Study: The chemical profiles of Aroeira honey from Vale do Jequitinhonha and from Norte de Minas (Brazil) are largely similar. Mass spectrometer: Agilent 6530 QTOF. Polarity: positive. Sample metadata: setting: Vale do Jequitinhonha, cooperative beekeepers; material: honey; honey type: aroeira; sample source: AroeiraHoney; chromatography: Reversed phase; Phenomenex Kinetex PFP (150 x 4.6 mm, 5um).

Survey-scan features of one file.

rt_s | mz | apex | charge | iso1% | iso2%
614 | 121.050 | 6.4e3 | - | - | -
615 | 922.011 | 2.2e4 | 1 | 19 | 4
615 | 106.063 | 7.6e3 | - | - | -
615 | 150.025 | 5.7e3 | - | - | -
616 | 420.154 | 6.4e3 | 1 | 32 | -
616 | 211.128 | 1.7e4 | 1 | 14 | -
617 | 172.037 | 1.3e4 | 1 | 12 | -
618 | 324.121 | 2.0e4 | 1 | 27 | -
618 | 207.136 | 1.5e4 | 1 | 22 | -
618 | 337.088 | 1.4e4 | - | - | -
618 | 123.079 | 8.2e3 | - | - | -
618 | 149.094 | 7.6e3 | - | - | -
618 | 159.065 | 7.3e3 | - | - | -
618 | 135.042 | 6.1e3 | 1 | 14 | -
618 | 247.129 | 1.6e4 | 1 | 21 | -
618 | 158.058 | 1.3e4 | - | - | -
619 | 421.202 | 1.0e4 | 1 | 25 | -
620 | 121.061 | 2.2e4 | 1 | 11 | -
620 | 356.109 | 8.4e3 | 1 | 24 | 6
621 | 226.096 | 1.7e4 | - | - | -
623 | 213.100 | 1.1e4 | - | - | -
623 | 195.090 | 8.3e3 | 1 | 20 | -
624 | 283.106 | 1.2e4 | 1 | 17 | -
624 | 106.063 | 7.7e3 | - | - | -
625 | 207.136 | 1.1e4 | - | - | -
625 | 149.094 | 6.2e3 | - | - | -
627 | 525.287 | 1.2e4 | 1 | 26 | 8
628 | 183.089 | 1.6e4 | 1 | 16 | -
628 | 351.168 | 5.7e3 | 1 | 29 | -
628 | 213.042 | 8.7e3 | 1 | 12 | -
629 | 247.128 | 1.4e4 | 1 | 16 | -
629 | 123.114 | 6.8e3 | - | - | -
630 | 361.145 | 8.5e3 | - | - | -
630 | 116.105 | 9.5e4 | 1 | 8 | 1
631 | 209.113 | 6.7e3 | - | - | -
633 | 106.063 | 6.1e3 | - | - | -
635 | 239.087 | 1.0e4 | 1 | 12 | -
636 | 477.201 | 8.3e3 | 1 | 34 | 10
637 | 339.131 | 7.5e3 | 1 | 26 | -
638 | 251.122 | 8.6e3 | 1 | 15 | -
638 | 149.056 | 3.6e4 | 1 | 12 | -
638 | 205.013 | 2.7e4 | 1 | 10 | -
638 | 251.019 | 1.8e4 | 1 | 13 | -
638 | 186.040 | 1.1e4 | 2 | 17 | -
638 | 407.053 | 6.8e3 | 1 | 24 | 33
638 | 109.061 | 6.8e3 | - | - | -
639 | 121.061 | 1.6e5 | 1 | 8 | -
639 | 355.100 | 9.6e3 | 1 | 31 | 20
639 | 465.227 | 8.2e3 | 1 | 24 | -
640 | 355.169 | 1.1e4 | 1 | 22 | -
641 | 106.061 | 7.0e3 | - | - | -
642 | 209.110 | 5.8e3 | - | - | -
643 | 455.177 | 6.4e3 | 1 | 39 | -
644 | 189.018 | 1.6e4 | 1 | 12 | -
644 | 235.023 | 1.2e4 | 1 | 11 | -
644 | 133.060 | 7.9e3 | - | - | -
644 | 569.312 | 7.5e3 | 1 | 28 | -
644 | 314.125 | 2.0e4 | - | - | -
644 | 241.041 | 1.3e4 | 1 | 12 | -
644 | 431.098 | 1.1e4 | 1 | 24 | -
644 | 317.153 | 7.3e3 | - | - | -
644 | 223.001 | 5.9e3 | 1 | 19 | -
644 | 207.029 | 5.8e3 | - | - | -
645 | 137.055 | 8.5e3 | 1 | 15 | -
646 | 315.131 | 6.7e3 | 1 | 20 | -
647 | 283.103 | 2.0e4 | 1 | 16 | -
647 | 130.061 | 2.0e4 | 1 | 13 | -
647 | 118.061 | 7.1e3 | 1 | 12 | -
647 | 158.055 | 6.2e3 | - | - | -
650 | 121.058 | 6.4e3 | - | - | -
650 | 150.087 | 5.7e3 | - | - | -
651 | 223.129 | 2.4e4 | 1 | 13 | -
651 | 245.110 | 7.6e3 | 1 | 17 | -
651 | 205.118 | 6.0e3 | 1 | 18 | -
652 | 405.169 | 6.4e3 | 1 | 22 | 10
652 | 106.061 | 5.9e3 | - | - | -
653 | 243.116 | 6.4e3 | - | - | -
655 | 455.178 | 2.2e4 | 1 | 28 | 7
656 | 509.254 | 6.4e3 | 1 | 21 | -
658 | 385.143 | 1.3e4 | 1 | 19 | -
659 | 303.116 | 1.0e5 | 1 | 17 | 2
659 | 123.076 | 2.3e4 | 1 | 14 | -
659 | 165.087 | 1.5e4 | 1 | 12 | -
659 | 263.123 | 8.1e3 | - | - | -
659 | 319.082 | 7.7e3 | 1 | 15 | -
660 | 301.137 | 6.7e4 | 1 | 17 | -
660 | 106.061 | 9.3e3 | - | - | -
661 | 149.019 | 6.5e4 | 1 | 10 | 1
661 | 122.093 | 2.3e4 | - | - | -
665 | 487.211 | 5.8e3 | 1 | 29 | -
666 | 397.135 | 7.2e3 | 1 | 21 | -
667 | 347.115 | 8.8e3 | - | - | -
668 | 185.110 | 1.4e4 | - | - | -
668 | 385.142 | 1.3e4 | 1 | 20 | -
669 | 369.139 | 8.8e3 | - | - | -
670 | 273.163 | 1.2e4 | 1 | 19 | -
671 | 106.061 | 7.3e3 | - | - | -
671 | 683.323 | 1.4e4 | 1 | 34 | 11
672 | 353.153 | 4.6e4 | 1 | 18 | 4
672 | 293.124 | 1.5e4 | 1 | 27 | -
673 | 387.158 | 6.9e3 | 1 | 25 | -
674 | 501.184 | 1.4e4 | 1 | 31 | 8
675 | 267.058 | 5.8e3 | - | - | -
679 | 121.047 | 6.6e3 | - | - | -
680 | 334.102 | 9.8e3 | - | - | -
681 | 355.169 | 6.9e4 | 1 | 17 | 4
681 | 107.069 | 6.5e3 | - | - | -
683 | 301.136 | 4.1e4 | 1 | 21 | 4
683 | 455.177 | 2.1e4 | 1 | 25 | -
683 | 106.060 | 6.1e3 | - | - | -
685 | 333.100 | 4.7e4 | - | - | -
685 | 387.157 | 6.9e3 | 1 | 38 | -
685 | 231.061 | 5.7e3 | - | - | -
685 | 246.037 | 9.0e3 | - | - | -
686 | 121.059 | 2.3e5 | 1 | 10 | -
686 | 371.075 | 1.3e5 | - | - | -
686 | 355.097 | 4.3e4 | - | - | -
686 | 230.060 | 1.9e4 | - | - | -
686 | 393.057 | 1.6e4 | - | - | -
686 | 537.140 | 1.2e4 | 1 | 32 | -
686 | 375.142 | 1.0e4 | 1 | 32 | -
686 | 206.014 | 9.1e3 | - | - | -
686 | 262.010 | 9.0e3 | - | - | -
686 | 357.096 | 8.9e3 | - | - | -
686 | 387.047 | 7.9e3 | 1 | 27 | -
686 | 559.110 | 7.0e3 | 1 | 40 | -
686 | 439.051 | 5.7e3 | - | - | -
687 | 235.046 | 7.7e3 | - | - | -
688 | 265.098 | 2.1e4 | 1 | 21 | -
689 | 371.167 | 9.5e3 | 1 | 22 | -
689 | 107.074 | 6.9e3 | - | - | -
690 | 218.212 | 5.8e3 | 1 | 15 | -
690 | 118.066 | 4.3e5 | 1 | 9 | -
690 | 146.060 | 2.0e5 | 1 | 10 | 1
690 | 117.058 | 3.4e4 | - | - | -
691 | 281.175 | 1.5e4 | 1 | 19 | -
694 | 301.142 | 6.1e4 | 1 | 17 | -
694 | 314.139 | 3.4e4 | - | - | -
694 | 268.134 | 1.1e4 | 1 | 29 | -
694 | 315.147 | 8.3e3 | - | - | -
694 | 106.065 | 7.4e3 | - | - | -
695 | 149.024 | 3.8e4 | 1 | 12 | -
696 | 415.165 | 4.8e4 | 1 | 20 | 6
696 | 227.060 | 4.7e4 | 1 | 10 | 3
696 | 399.187 | 2.7e4 | 1 | 37 | 25
696 | 233.077 | 2.0e4 | 1 | 13 | -
696 | 211.092 | 2.0e4 | - | - | -
696 | 125.096 | 1.7e4 | 1 | 10 | -
696 | 139.007 | 1.1e4 | 1 | 9 | -
696 | 209.049 | 1.0e4 | 1 | 13 | -
696 | 243.032 | 8.7e3 | 1 | 13 | 17
696 | 437.146 | 7.5e3 | 1 | 27 | 16
696 | 107.083 | 6.6e3 | - | - | -
696 | 225.022 | 5.8e3 | 1 | 20 | -
696 | 413.267 | 1.0e4 | - | - | -
701 | 109.101 | 6.2e3 | - | - | -
701 | 211.065 | 8.5e3 | - | - | -
703 | 130.123 | 1.7e4 | 1 | 12 | -
704 | 277.134 | 8.3e3 | 1 | 25 | -
705 | 106.065 | 7.9e3 | - | - | -
707 | 293.129 | 1.7e4 | 1 | 19 | -
708 | 191.002 | 1.0e5 | 1 | 8 | -
708 | 343.049 | 5.6e4 | 1 | 17 | 4
708 | 327.072 | 1.8e4 | 1 | 34 | 23
708 | 216.051 | 1.5e4 | - | - | -
708 | 237.007 | 7.5e3 | - | - | -
708 | 250.040 | 7.2e3 | - | - | -
709 | 135.044 | 7.6e4 | 1 | 11 | -
709 | 109.065 | 2.3e4 | 1 | 10 | -
709 | 153.055 | 1.4e4 | 1 | 11 | -
709 | 248.001 | 1.0e4 | 1 | 21 | 13
709 | 495.097 | 9.9e3 | 1 | 26 | -
709 | 309.131 | 8.4e3 | 1 | 17 | -
709 | 234.062 | 6.3e3 | - | - | -
710 | 321.124 | 1.0e4 | 1 | 18 | -
710 | 267.120 | 2.6e4 | 1 | 16 | -
710 | 283.086 | 6.2e3 | - | - | -
712 | 137.060 | 1.1e4 | - | - | -
712 | 347.120 | 8.0e3 | - | - | -
713 | 345.153 | 1.3e4 | 1 | 17 | -
713 | 107.074 | 6.7e3 | - | - | -
718 | 315.149 | 7.6e3 | 1 | 28 | -
718 | 309.132 | 7.2e3 | 1 | 20 | -
719 | 375.199 | 9.1e3 | 1 | 30 | -
719 | 345.122 | 8.5e3 | - | - | -
719 | 315.152 | 7.6e3 | 1 | 27 | -
719 | 323.140 | 1.1e5 | 1 | 19 | 4
719 | 277.134 | 1.9e4 | 1 | 23 | -
719 | 132.081 | 1.8e4 | 1 | 11 | -
719 | 305.129 | 1.2e4 | 1 | 22 | -
719 | 220.112 | 6.6e3 | - | - | -
720 | 333.105 | 7.4e4 | 1 | 20 | 6
720 | 178.087 | 2.3e4 | 1 | 13 | -
720 | 351.095 | 6.4e3 | 1 | 28 | -
720 | 347.084 | 6.5e3 | - | - | -
721 | 122.097 | 2.6e4 | - | - | -
721 | 335.139 | 8.8e3 | 1 | 24 | -
721 | 106.066 | 7.7e3 | - | - | -
721 | 135.044 | 7.3e3 | - | - | -
721 | 367.164 | 6.2e3 | 1 | 27 | -
722 | 377.111 | 5.9e3 | 1 | 35 | -
723 | 279.161 | 6.8e3 | - | - | -
725 | 308.089 | 3.3e4 | 1 | 21 | 5
725 | 185.115 | 6.1e3 | 1 | 12 | -
726 | 267.063 | 2.1e4 | 1 | 22 | -
726 | 125.986 | 1.5e4 | - | - | -
726 | 110.009 | 1.2e4 | - | - | -
726 | 211.094 | 1.1e4 | 1 | 15 | -
726 | 116.107 | 8.3e3 | - | - | -
726 | 355.129 | 6.8e3 | 1 | 29 | -
727 | 141.958 | 3.5e4 | 1 | 16 | 20
727 | 128.951 | 2.0e4 | - | - | -
727 | 172.976 | 1.5e4 | - | - | -
727 | 203.053 | 1.2e4 | - | - | -
727 | 126.971 | 9.4e3 | - | - | -
727 | 113.963 | 6.8e3 | - | - | -
727 | 128.987 | 6.7e3 | - | - | -
728 | 453.785 | 2.2e4 | 1 | 15 | 6
